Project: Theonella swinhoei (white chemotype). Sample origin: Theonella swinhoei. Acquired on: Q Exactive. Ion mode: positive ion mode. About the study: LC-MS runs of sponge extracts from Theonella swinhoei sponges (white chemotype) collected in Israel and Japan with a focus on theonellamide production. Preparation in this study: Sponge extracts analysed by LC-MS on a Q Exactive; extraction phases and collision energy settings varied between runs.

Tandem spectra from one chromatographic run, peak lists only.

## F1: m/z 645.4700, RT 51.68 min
189.164[0.05]
211.094[0.05]
227.200[0.08]
233.174[0.13]
253.141[1.00]
254.144[0.18]
256.263[0.04]
283.263[0.07]
291.115[0.10]
301.140[0.18]
302.143[0.04]
308.295[0.07]
309.276[0.06]
310.310[0.04]
313.202[0.06]
331.213[0.04]
347.176[0.29]
353.127[0.04]
385.228[0.14]
389.252[0.07]
403.240[0.06]
409.266[0.05]
413.265[0.76]
414.269[0.32]
415.272[0.07]
441.291[0.82]
447.292[0.08]
463.266[0.04]
505.334[0.08]
521.309[0.05]
535.335[0.19]
563.374[0.10]
579.350[0.05]
591.396[0.29]
621.416[0.10]
637.397[0.05]

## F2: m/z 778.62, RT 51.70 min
227.200[1.00]
228.204[0.23]
233.174[0.36]
241.179[0.71]
255.231[0.36]
259.190[0.57]
279.158[0.15]
283.263[0.16]
284.293[0.15]
285.009[0.19]
299.062[0.22]
307.263[0.18]
309.279[0.32]
310.281[0.22]
353.126[0.21]
355.067[0.23]
359.028[0.16]
368.386[0.19]
390.297[0.15]
393.297[0.25]
413.266[0.68]
441.297[0.46]
442.300[0.16]
447.291[0.15]
478.329[0.24]
507.440[0.14]
509.457[0.16]
521.455[0.18]
523.471[0.32]
537.488[0.29]
551.503[0.16]
563.376[0.16]
621.418[0.24]
679.457[0.26]
695.432[0.14]
737.499[0.24]

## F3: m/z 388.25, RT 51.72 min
109.102[0.02]
111.044[0.55]
112.048[0.04]
129.055[1.00]
130.058[0.07]
133.086[0.14]
147.065[0.30]
148.068[0.02]
149.023[0.02]
167.055[0.02]
174.991[0.01]
177.112[0.04]
203.022[0.01]
222.991[0.01]
223.064[0.04]
225.042[0.04]
241.002[0.01]
241.180[0.01]
268.978[0.03]
285.009[0.27]
285.173[0.02]
286.010[0.07]
287.007[0.05]
299.061[0.05]
299.189[0.02]
300.063[0.02]
303.184[0.01]
313.204[0.04]
317.200[0.01]
328.180[0.02]
331.214[0.02]
335.117[0.01]
353.126[0.02]
355.070[0.24]
356.070[0.09]
357.068[0.06]

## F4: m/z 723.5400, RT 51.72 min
157.122[0.03]
162.112[0.18]
175.133[0.07]
184.073[1.00]
185.077[0.18]
186.078[0.04]
227.201[0.03]
233.174[0.03]
266.284[0.03]
278.284[0.13]
292.299[0.02]
301.141[0.04]
336.326[0.04]
352.321[0.02]
380.314[0.03]
389.251[0.02]
393.296[0.02]
413.266[0.13]
414.270[0.03]
422.363[0.05]
439.393[0.02]
447.293[0.02]
495.264[0.02]
505.334[0.02]
546.523[0.04]
550.556[0.02]
563.376[0.02]
579.349[0.01]
620.559[0.01]
621.420[0.02]
637.392[0.01]
663.640[0.04]
679.459[0.02]
681.650[0.02]
705.614[0.03]
707.629[0.34]

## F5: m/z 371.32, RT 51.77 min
109.102[0.02]
111.044[0.76]
112.048[0.05]
123.117[0.01]
129.055[1.00]
130.058[0.08]
133.086[0.02]
147.065[0.18]
147.117[0.02]
149.045[0.02]
161.133[0.01]
167.056[0.03]
217.037[0.01]
254.248[0.02]
266.998[0.02]
268.263[0.12]
268.978[0.10]
269.267[0.03]
269.978[0.02]
283.263[0.02]
285.009[0.85]
285.173[0.02]
286.010[0.22]
287.007[0.15]
299.061[0.07]
300.062[0.02]
303.020[0.03]
303.184[0.02]
313.205[0.06]
331.214[0.03]
343.081[0.05]
355.070[0.16]
356.070[0.05]
357.068[0.04]
358.103[0.03]
369.392[0.04]

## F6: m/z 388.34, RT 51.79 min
111.044[0.53]
112.048[0.04]
129.055[1.00]
130.058[0.08]
133.086[0.11]
147.065[0.28]
148.068[0.02]
149.023[0.02]
167.056[0.02]
177.112[0.03]
222.992[0.01]
223.064[0.04]
225.043[0.04]
241.002[0.02]
241.179[0.01]
268.977[0.02]
283.265[0.01]
285.009[0.18]
285.172[0.02]
286.010[0.04]
287.007[0.04]
299.062[0.05]
299.189[0.02]
300.062[0.01]
303.186[0.02]
313.205[0.03]
317.199[0.02]
327.222[0.01]
328.181[0.02]
335.116[0.01]
341.235[0.02]
353.127[0.02]
355.070[0.16]
356.070[0.06]
357.068[0.04]
368.391[0.01]

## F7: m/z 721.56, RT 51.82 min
227.200[0.17]
231.158[0.05]
233.175[0.42]
255.232[0.07]
283.262[0.07]
291.216[0.04]
301.141[0.22]
307.262[0.04]
309.227[0.05]
309.279[0.06]
313.203[0.07]
329.170[0.06]
335.115[0.05]
338.343[0.06]
353.125[0.08]
389.250[0.08]
393.297[0.15]
409.267[0.06]
413.266[1.00]
414.269[0.20]
441.298[0.07]
447.290[0.17]
478.327[0.15]
505.335[0.18]
521.309[0.05]
550.558[0.06]
551.328[0.04]
551.497[0.05]
563.375[0.15]
621.416[0.20]
633.504[0.05]
637.392[0.06]
679.454[0.13]
680.461[0.07]
695.428[0.05]
705.615[0.26]

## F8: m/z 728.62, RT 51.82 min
233.175[0.23]
234.178[0.06]
278.284[0.25]
279.287[0.20]
283.263[0.07]
291.215[0.08]
307.262[0.06]
309.278[0.09]
313.202[0.08]
336.184[0.06]
337.103[0.09]
337.329[0.06]
339.179[0.07]
340.357[0.14]
353.126[0.11]
380.315[0.06]
389.249[0.08]
393.296[0.43]
413.265[0.26]
414.269[0.08]
423.367[0.08]
447.294[0.10]
478.329[0.07]
505.336[0.11]
547.533[0.12]
563.375[0.09]
621.415[0.07]
621.566[0.06]
664.641[0.10]
679.459[0.12]
695.430[0.08]
707.627[0.06]
708.632[1.00]
709.636[0.42]
710.638[0.09]
726.645[0.35]

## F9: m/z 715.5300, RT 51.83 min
227.201[0.02]
233.175[0.03]
236.149[0.23]
237.152[0.07]
313.202[0.01]
353.127[0.01]
413.264[0.03]
414.267[0.01]
447.289[0.02]
456.368[0.19]
457.266[0.02]
457.371[0.27]
458.374[0.06]
474.378[0.47]
475.382[0.67]
476.384[0.16]
477.385[0.03]
478.329[0.01]
505.335[0.02]
563.381[0.01]
621.420[0.02]
679.454[0.02]
712.608[0.12]
713.612[1.00]

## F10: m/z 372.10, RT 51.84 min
111.044[0.74]
112.048[0.05]
129.055[1.00]
130.058[0.08]
133.086[0.02]
147.065[0.18]
149.045[0.02]
167.056[0.03]
254.248[0.01]
266.998[0.03]
268.263[0.14]
268.977[0.12]
269.266[0.03]
269.978[0.03]
270.975[0.03]
283.262[0.02]
285.009[0.95]
285.172[0.02]
286.009[0.28]
287.007[0.19]
288.007[0.03]
295.195[0.02]
299.062[0.08]
300.061[0.03]
301.058[0.02]
303.019[0.02]
303.185[0.03]
311.189[0.01]
313.204[0.07]
331.214[0.04]
343.080[0.05]
353.125[0.02]
355.069[0.16]
356.070[0.07]
357.067[0.05]
358.104[0.03]

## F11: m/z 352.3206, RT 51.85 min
55.055[0.14]
57.071[0.61]
67.055[0.52]
69.071[0.52]
71.086[0.51]
79.055[0.09]
81.070[0.93]
83.086[0.51]
85.102[0.22]
89.060[0.23]
93.070[0.17]
95.086[1.00]
96.089[0.08]
97.065[0.08]
97.102[0.32]
107.086[0.16]
109.101[0.62]
111.117[0.13]
119.086[0.09]
121.101[0.23]
123.117[0.31]
131.000[0.10]
133.101[0.10]
135.117[0.17]
137.132[0.12]
141.127[0.08]
147.117[0.08]
149.132[0.11]
153.021[0.17]
161.132[0.09]
189.005[0.08]
199.026[0.08]
217.037[0.11]
241.002[0.09]
293.178[0.13]
311.189[0.31]

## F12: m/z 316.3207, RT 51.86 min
55.055[0.16]
57.071[1.00]
60.045[0.16]
67.055[0.21]
69.071[0.51]
71.086[0.82]
81.070[0.44]
83.086[0.42]
85.102[0.43]
88.076[0.22]
88.113[0.69]
89.060[0.32]
91.055[0.14]
93.070[0.17]
95.086[0.57]
97.102[0.33]
101.060[0.15]
103.076[0.26]
106.087[0.22]
107.086[0.21]
109.102[0.37]
111.117[0.13]
113.060[0.13]
117.091[0.13]
121.101[0.23]
123.117[0.17]
133.101[0.12]
135.117[0.25]
149.060[0.16]
149.133[0.17]
187.112[0.23]
203.022[0.23]
257.247[0.24]
299.189[0.16]
299.295[0.24]
316.321[0.37]

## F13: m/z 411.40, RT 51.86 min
121.101[0.02]
123.117[0.03]
135.117[0.02]
137.133[0.02]
149.023[0.28]
149.133[0.04]
150.027[0.15]
151.028[0.02]
163.148[0.02]
167.034[0.01]
171.005[0.16]
177.164[0.01]
189.016[0.28]
191.179[0.01]
217.195[0.01]
231.210[0.03]
301.141[1.00]
311.188[0.04]
321.209[0.02]
339.220[0.04]
409.182[0.04]
411.400[0.02]

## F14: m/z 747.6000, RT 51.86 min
227.200[0.84]
228.204[0.12]
233.175[0.03]
255.231[0.08]
283.263[1.00]
284.266[0.20]
335.114[0.01]
353.126[0.01]
413.264[0.03]
478.328[0.01]

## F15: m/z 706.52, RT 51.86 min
227.200[0.78]
233.174[0.32]
264.268[0.10]
266.284[0.10]
276.268[0.39]
278.284[1.00]
279.288[0.13]
283.262[0.14]
292.299[0.15]
309.278[0.18]
313.204[0.10]
318.240[0.14]
335.116[0.12]
336.326[0.14]
352.320[0.13]
353.127[0.13]
368.388[0.15]
380.315[0.14]
393.298[0.17]
413.266[0.19]
422.362[0.10]
478.330[0.15]
484.364[0.12]
521.311[0.11]
528.514[0.17]
563.504[0.12]
579.352[0.13]
586.556[0.14]
602.551[0.57]
603.554[0.25]
619.490[0.18]
645.629[0.28]
646.633[0.13]
689.619[0.95]
690.620[0.37]
695.430[0.11]

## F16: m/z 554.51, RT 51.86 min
157.122[0.09]
167.034[0.09]
175.133[0.21]
219.211[0.06]
224.969[0.07]
233.174[0.11]
238.253[0.24]
240.964[0.07]
242.980[0.11]
250.253[0.95]
251.256[0.18]
252.268[0.27]
255.232[0.10]
256.262[0.08]
264.268[1.00]
265.272[0.23]
266.284[0.12]
268.263[0.11]
268.959[0.36]
269.960[0.06]
270.954[0.19]
278.284[0.45]
279.287[0.10]
282.279[0.13]
285.242[0.07]
286.970[0.18]
288.965[0.09]
313.203[0.08]
353.127[0.11]
355.070[0.06]
389.250[0.06]
413.265[0.09]
447.293[0.08]
473.344[0.15]
478.330[0.07]
505.334[0.07]

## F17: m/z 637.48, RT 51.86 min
133.086[0.04]
135.117[0.03]
147.065[0.08]
149.023[1.00]
149.132[0.03]
150.027[0.07]
157.122[0.07]
167.034[0.17]
171.101[0.48]
172.105[0.04]
175.133[0.16]
189.112[0.12]
231.159[0.14]
233.174[0.09]
283.263[0.07]
291.216[0.02]
293.177[0.02]
303.304[0.03]
310.309[0.02]
311.189[0.04]
311.293[0.07]
313.201[0.04]
321.209[0.03]
321.314[0.02]
331.212[0.03]
338.340[0.04]
339.221[0.06]
340.356[0.03]
341.237[0.03]
389.251[0.05]
413.267[0.04]
447.293[0.06]
505.335[0.07]
563.376[0.06]
621.414[0.06]
622.418[0.02]

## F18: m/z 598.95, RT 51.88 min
167.034[0.08]
175.133[1.00]
176.137[0.09]
194.106[0.08]
223.127[0.10]
227.201[0.09]
233.175[0.51]
241.000[0.08]
251.184[0.08]
252.148[0.09]
255.232[0.14]
263.081[0.12]
268.995[0.08]
270.990[0.09]
281.170[0.08]
283.262[0.17]
287.006[0.08]
291.216[0.11]
299.294[0.16]
301.140[0.08]
309.278[0.18]
311.294[0.13]
313.202[0.18]
313.273[0.17]
327.288[0.13]
331.212[0.11]
353.126[0.13]
377.739[0.08]
389.250[0.14]
413.266[0.39]
414.269[0.09]
447.292[0.25]
478.327[0.09]
505.334[0.23]
517.367[0.19]
563.376[0.24]

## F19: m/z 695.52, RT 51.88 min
227.200[0.04]
233.174[0.17]
236.150[0.04]
264.268[0.07]
278.284[0.29]
279.287[0.05]
283.262[0.05]
291.216[0.05]
301.140[0.21]
302.144[0.05]
309.278[0.09]
311.294[0.31]
312.296[0.05]
313.201[0.05]
331.209[0.04]
336.326[0.04]
338.340[0.04]
352.319[0.04]
389.251[0.08]
413.266[1.00]
414.269[0.30]
415.273[0.05]
447.293[0.10]
460.361[0.06]
472.362[0.06]
478.329[0.04]
505.334[0.09]
563.375[0.10]
590.550[0.10]
591.552[0.05]
621.417[0.10]
633.628[0.04]
677.619[0.14]
678.621[0.09]
679.459[0.10]
693.564[0.04]

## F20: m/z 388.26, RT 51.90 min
109.101[0.01]
111.044[0.54]
112.048[0.04]
129.055[1.00]
130.058[0.07]
133.086[0.12]
147.065[0.27]
148.069[0.02]
149.023[0.03]
149.044[0.01]
167.055[0.03]
177.112[0.03]
189.006[0.01]
223.064[0.06]
224.064[0.01]
225.043[0.06]
241.179[0.01]
268.978[0.04]
285.009[0.30]
285.173[0.01]
286.009[0.07]
287.007[0.04]
299.061[0.09]
299.190[0.01]
300.062[0.02]
303.021[0.01]
303.182[0.01]
313.203[0.03]
328.182[0.01]
329.176[0.02]
331.214[0.02]
353.129[0.01]
355.069[0.28]
356.070[0.09]
357.067[0.07]
368.389[0.02]

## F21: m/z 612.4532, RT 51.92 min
133.086[0.32]
135.117[0.18]
149.023[0.38]
157.122[0.56]
174.072[0.16]
175.133[1.00]
227.200[0.56]
233.174[0.51]
239.095[0.18]
255.232[0.28]
263.057[0.20]
283.262[0.68]
284.267[0.15]
285.010[0.43]
286.009[0.15]
299.061[0.29]
309.278[0.20]
311.190[0.18]
311.295[0.21]
313.203[0.67]
313.272[0.28]
319.011[0.29]
331.213[0.38]
339.288[0.21]
341.993[0.17]
344.990[0.25]
353.126[0.20]
355.070[0.33]
356.070[0.16]
389.251[0.34]
393.297[0.30]
413.266[0.23]
447.292[0.42]
505.334[0.35]
533.343[0.37]
563.377[0.40]

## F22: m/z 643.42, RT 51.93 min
211.094[0.05]
233.174[0.09]
252.149[0.02]
253.141[1.00]
254.144[0.14]
259.241[0.05]
264.268[0.13]
280.263[0.08]
283.262[0.08]
284.265[0.03]
291.216[0.02]
301.141[0.17]
302.144[0.04]
309.278[0.04]
311.293[0.02]
313.204[0.06]
313.272[0.02]
331.213[0.03]
357.242[0.04]
385.236[0.07]
389.251[0.03]
413.266[0.86]
414.269[0.26]
415.273[0.04]
447.292[0.05]
478.328[0.04]
502.497[0.29]
505.334[0.05]
520.508[0.09]
521.308[0.03]
561.371[0.03]
563.376[0.06]
579.350[0.02]
621.418[0.05]
637.392[0.03]
641.435[0.08]

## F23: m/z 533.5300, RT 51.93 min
149.023[0.10]
149.132[0.26]
153.127[0.11]
157.122[0.12]
163.148[0.17]
167.143[0.08]
174.072[0.06]
175.133[0.21]
177.088[0.06]
177.164[0.09]
181.159[0.07]
191.179[0.11]
219.211[0.40]
222.991[0.20]
227.200[0.09]
233.174[0.08]
235.977[0.10]
237.221[0.23]
241.002[0.27]
253.141[0.20]
253.987[0.09]
268.959[0.12]
286.969[0.08]
299.061[0.11]
301.140[0.20]
309.136[0.09]
313.204[0.09]
335.116[0.54]
341.236[0.07]
353.127[1.00]
413.266[0.65]
414.269[0.25]
415.273[0.05]
478.327[0.08]
531.265[0.06]
531.379[0.08]

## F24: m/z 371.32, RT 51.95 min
109.102[0.01]
111.044[0.59]
112.048[0.04]
123.117[0.01]
129.055[0.85]
130.058[0.06]
133.086[0.02]
135.117[0.01]
147.065[0.13]
147.117[0.01]
149.045[0.02]
161.133[0.01]
167.055[0.03]
266.998[0.04]
268.263[0.12]
268.977[0.14]
269.267[0.03]
269.977[0.03]
270.975[0.02]
285.009[1.00]
286.009[0.28]
287.007[0.18]
299.061[0.08]
300.062[0.02]
301.059[0.01]
303.022[0.03]
303.184[0.01]
311.189[0.01]
313.204[0.06]
331.213[0.03]
339.038[0.01]
343.079[0.03]
355.069[0.21]
356.070[0.08]
357.068[0.05]
358.104[0.02]

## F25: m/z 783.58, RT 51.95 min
233.174[0.02]
281.172[0.03]
301.141[0.10]
302.143[0.02]
309.279[0.02]
389.251[0.01]
393.297[1.00]
394.300[0.27]
395.304[0.03]
413.266[0.51]
414.269[0.14]
415.272[0.02]
447.292[0.01]
478.329[0.02]
505.333[0.01]
563.375[0.01]
621.416[0.01]
737.501[0.01]

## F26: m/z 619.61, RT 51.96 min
255.232[0.16]
265.252[0.41]
282.279[0.98]
283.262[0.19]
283.284[0.15]
284.294[0.62]
291.216[0.19]
303.304[0.49]
304.307[0.11]
309.278[0.12]
313.200[0.14]
321.314[0.51]
322.317[0.14]
331.210[0.11]
335.117[0.14]
338.341[1.00]
339.344[0.28]
340.357[0.15]
353.127[0.14]
367.267[0.11]
389.251[0.24]
413.265[0.26]
447.292[0.35]
463.266[0.12]
478.330[0.19]
495.833[0.14]
505.334[0.35]
521.308[0.15]
563.376[0.33]
574.554[0.16]
579.350[0.15]
619.616[0.15]

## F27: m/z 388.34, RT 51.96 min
111.044[0.57]
112.048[0.04]
129.055[1.00]
130.058[0.07]
132.102[0.01]
133.086[0.12]
147.065[0.28]
148.069[0.02]
149.023[0.04]
167.055[0.01]
177.112[0.04]
222.991[0.01]
223.064[0.04]
225.043[0.03]
241.001[0.01]
268.977[0.02]
283.262[0.02]
285.009[0.18]
285.173[0.03]
286.010[0.04]
287.007[0.03]
299.061[0.05]
299.189[0.03]
303.183[0.03]
313.205[0.05]
314.207[0.01]
317.199[0.02]
328.182[0.02]
331.217[0.02]
335.115[0.01]
341.236[0.01]
353.126[0.02]
355.070[0.14]
356.070[0.05]
357.067[0.03]
368.387[0.02]

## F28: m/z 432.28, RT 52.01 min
121.101[0.03]
133.086[1.00]
134.089[0.05]
149.023[0.63]
158.995[0.03]
173.011[0.05]
174.990[0.08]
177.006[0.04]
177.112[0.25]
189.005[0.09]
199.026[0.04]
203.021[0.05]
209.083[0.12]
217.037[0.03]
285.008[0.04]
285.173[0.04]
299.187[0.07]
303.182[0.14]
310.169[0.04]
311.294[0.65]
312.297[0.16]
313.205[0.24]
313.302[0.04]
317.198[0.04]
328.180[0.26]
329.179[0.20]
330.181[0.04]
331.177[0.09]
331.215[0.09]
346.190[0.13]
347.187[0.08]
353.125[0.08]
413.266[0.03]
415.254[0.05]
430.323[0.04]
430.387[0.03]

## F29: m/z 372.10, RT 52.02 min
109.102[0.01]
111.044[0.72]
112.048[0.05]
129.055[1.00]
130.058[0.08]
133.086[0.02]
147.065[0.18]
148.069[0.02]
149.045[0.02]
167.056[0.02]
217.037[0.02]
266.998[0.04]
268.263[0.13]
268.977[0.12]
269.267[0.03]
269.979[0.03]
270.976[0.02]
283.263[0.02]
285.009[0.92]
285.173[0.02]
286.009[0.27]
287.007[0.17]
288.007[0.02]
299.061[0.08]
300.061[0.03]
301.059[0.02]
303.020[0.02]
303.184[0.02]
313.204[0.08]
331.213[0.03]
343.081[0.06]
353.127[0.02]
355.069[0.17]
356.070[0.06]
357.067[0.05]
358.104[0.04]

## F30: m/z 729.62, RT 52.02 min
222.991[0.10]
233.174[0.43]
278.284[0.13]
279.159[0.10]
279.287[0.11]
283.262[0.11]
291.216[0.10]
307.263[0.09]
309.278[0.18]
313.202[0.15]
335.116[0.25]
337.103[0.11]
337.169[0.10]
338.340[0.09]
339.182[0.14]
340.358[0.29]
353.127[0.35]
389.249[0.10]
393.297[1.00]
394.301[0.20]
413.266[0.35]
414.268[0.11]
447.290[0.12]
478.329[0.19]
505.337[0.15]
521.310[0.09]
563.376[0.10]
575.501[0.13]
621.415[0.16]
637.393[0.13]
679.459[0.16]
695.434[0.09]
708.634[0.12]
709.637[0.61]
710.641[0.15]
727.642[0.29]

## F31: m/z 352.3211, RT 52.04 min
55.055[0.13]
57.071[0.54]
59.050[0.08]
67.055[0.50]
69.071[0.53]
71.086[0.46]
79.055[0.07]
81.070[0.91]
83.086[0.44]
85.102[0.18]
89.060[0.22]
93.070[0.17]
95.086[1.00]
96.089[0.07]
97.102[0.34]
107.086[0.16]
109.102[0.60]
111.117[0.13]
119.086[0.08]
121.101[0.23]
123.117[0.28]
131.000[0.11]
133.101[0.12]
135.117[0.19]
137.133[0.12]
141.127[0.08]
147.117[0.09]
149.132[0.10]
153.021[0.16]
161.132[0.11]
189.005[0.08]
199.026[0.08]
217.037[0.12]
241.002[0.07]
293.178[0.11]
311.189[0.28]

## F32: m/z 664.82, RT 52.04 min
149.023[0.36]
157.122[0.35]
173.133[0.11]
174.992[0.09]
175.133[0.78]
227.200[0.56]
233.174[0.35]
259.242[0.09]
264.268[0.08]
283.262[0.22]
309.278[0.20]
311.294[0.39]
313.202[0.08]
339.219[0.12]
353.127[0.09]
357.242[0.11]
358.245[0.12]
359.028[0.12]
383.140[0.09]
389.250[0.16]
413.267[0.11]
439.203[0.42]
440.205[0.16]
447.292[0.23]
495.265[1.00]
496.269[0.42]
505.334[0.21]
533.144[0.13]
551.328[0.14]
552.334[0.09]
563.377[0.24]
589.207[0.28]
590.212[0.14]
591.210[0.08]
621.418[0.22]
637.393[0.09]

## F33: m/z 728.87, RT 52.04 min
223.063[0.06]
233.174[0.31]
266.284[0.06]
278.284[0.23]
279.288[0.18]
283.262[0.10]
291.216[0.09]
307.262[0.08]
309.277[0.14]
313.202[0.08]
335.117[0.08]
336.185[0.10]
336.327[0.06]
337.105[0.11]
339.177[0.07]
340.357[0.15]
353.127[0.16]
356.211[0.07]
393.297[0.65]
413.266[0.31]
414.270[0.12]
423.366[0.08]
447.294[0.11]
478.329[0.12]
505.335[0.11]
547.530[0.10]
563.375[0.11]
579.347[0.08]
621.417[0.14]
664.641[0.11]
679.456[0.11]
695.438[0.06]
708.633[1.00]
709.635[0.47]
710.641[0.11]
726.637[0.33]

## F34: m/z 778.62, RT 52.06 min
227.200[1.00]
233.174[0.40]
241.180[0.66]
255.232[0.49]
259.190[0.51]
279.159[0.18]
283.263[0.17]
285.009[0.13]
299.060[0.20]
307.263[0.17]
309.278[0.17]
313.203[0.20]
331.211[0.12]
353.126[0.21]
355.070[0.18]
359.026[0.18]
368.388[0.18]
390.296[0.14]
393.296[0.21]
413.265[0.45]
441.297[0.46]
442.300[0.13]
447.291[0.19]
478.329[0.41]
505.336[0.20]
507.440[0.12]
509.453[0.14]
521.455[0.15]
523.473[0.23]
535.468[0.14]
537.488[0.30]
551.503[0.16]
563.372[0.20]
621.417[0.18]
679.460[0.22]
737.494[0.20]

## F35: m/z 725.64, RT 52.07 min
233.174[0.04]
266.284[0.06]
278.284[0.33]
279.287[0.07]
301.141[0.03]
319.299[0.03]
336.186[0.03]
336.325[0.09]
337.104[0.03]
352.320[0.05]
380.316[0.09]
380.388[0.03]
389.249[0.02]
413.266[0.16]
414.269[0.05]
422.362[0.11]
423.365[0.03]
439.388[0.05]
447.292[0.03]
474.378[0.03]
478.329[0.02]
505.335[0.03]
534.525[0.04]
546.524[0.12]
547.528[0.05]
563.376[0.03]
620.561[0.07]
621.420[0.03]
663.639[0.11]
664.643[0.06]
679.461[0.03]
681.647[0.03]
707.629[1.00]
708.632[0.56]
709.634[0.14]
725.639[0.34]

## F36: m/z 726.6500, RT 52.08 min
233.175[0.06]
266.284[0.07]
278.284[0.35]
279.288[0.07]
336.185[0.03]
336.325[0.09]
337.106[0.04]
337.184[0.03]
352.320[0.06]
380.315[0.09]
389.250[0.04]
413.266[0.13]
414.269[0.04]
422.362[0.11]
423.363[0.03]
439.390[0.05]
447.293[0.04]
474.380[0.03]
505.333[0.04]
534.527[0.04]
546.525[0.13]
547.527[0.06]
563.377[0.03]
604.564[0.03]
620.563[0.06]
621.417[0.04]
621.568[0.04]
663.639[0.09]
664.645[0.06]
679.460[0.03]
707.629[1.00]
708.632[0.61]
709.636[0.17]
710.641[0.04]
724.606[0.05]
726.641[0.26]

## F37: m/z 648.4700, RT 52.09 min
189.164[0.05]
227.200[0.10]
233.175[0.11]
255.231[0.05]
256.263[0.03]
264.268[0.07]
265.272[0.04]
283.262[0.04]
291.114[0.08]
307.263[0.03]
310.309[0.04]
311.162[0.03]
312.326[0.18]
313.329[0.03]
338.341[0.06]
347.176[0.25]
348.180[0.04]
385.229[0.09]
389.249[0.03]
413.265[0.04]
441.291[0.51]
442.294[0.17]
447.293[0.05]
478.329[0.03]
503.502[0.10]
505.334[0.03]
521.309[0.05]
521.512[0.03]
563.375[0.04]
579.350[0.04]
591.396[0.16]
592.398[0.07]
621.417[0.04]
637.392[0.04]
646.502[0.03]
648.461[1.00]

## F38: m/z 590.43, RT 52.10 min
163.148[0.23]
174.072[0.16]
175.133[0.90]
177.164[0.19]
203.093[0.15]
219.211[0.30]
227.200[0.19]
233.174[0.40]
237.221[0.18]
241.002[0.14]
253.141[0.61]
255.231[0.21]
283.262[0.28]
301.141[0.23]
310.311[0.17]
313.203[0.15]
313.271[0.13]
335.116[0.22]
336.185[0.15]
339.220[0.13]
353.127[0.35]
413.266[1.00]
414.269[0.34]
441.296[0.22]
447.295[0.19]
463.265[0.18]
478.328[0.38]
505.335[0.18]
521.308[0.19]
554.530[0.27]
563.375[0.23]
572.540[0.41]
573.543[0.18]
574.553[0.21]
579.350[0.17]
588.556[0.14]

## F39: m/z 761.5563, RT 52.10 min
157.122[0.05]
175.133[0.13]
184.073[1.00]
185.077[0.13]
186.077[0.03]
195.003[0.03]
209.083[0.03]
225.100[0.08]
227.200[0.10]
233.175[0.07]
255.232[0.06]
256.263[0.03]
283.262[0.07]
284.295[0.03]
285.009[0.03]
299.061[0.04]
307.263[0.03]
309.278[0.06]
328.181[0.03]
353.127[0.05]
355.070[0.03]
389.250[0.03]
393.297[0.33]
447.294[0.04]
463.266[0.04]
478.328[0.03]
505.335[0.05]
521.308[0.04]
563.376[0.05]
579.351[0.05]
621.417[0.06]
637.391[0.05]
679.459[0.05]
695.433[0.05]
737.501[0.06]
753.476[0.04]

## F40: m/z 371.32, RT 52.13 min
109.102[0.02]
111.044[0.68]
112.048[0.05]
129.055[1.00]
130.058[0.07]
133.086[0.02]
135.117[0.02]
147.065[0.17]
147.117[0.02]
148.069[0.02]
149.045[0.03]
161.132[0.02]
167.055[0.02]
266.998[0.04]
268.263[0.13]
268.978[0.13]
269.266[0.02]
269.978[0.04]
270.976[0.02]
285.009[0.95]
285.174[0.02]
286.010[0.24]
287.007[0.15]
299.062[0.09]
300.061[0.02]
303.020[0.03]
303.183[0.02]
311.189[0.02]
313.205[0.05]
331.216[0.03]
343.081[0.04]
353.126[0.02]
355.070[0.18]
356.070[0.07]
357.068[0.04]
358.103[0.03]
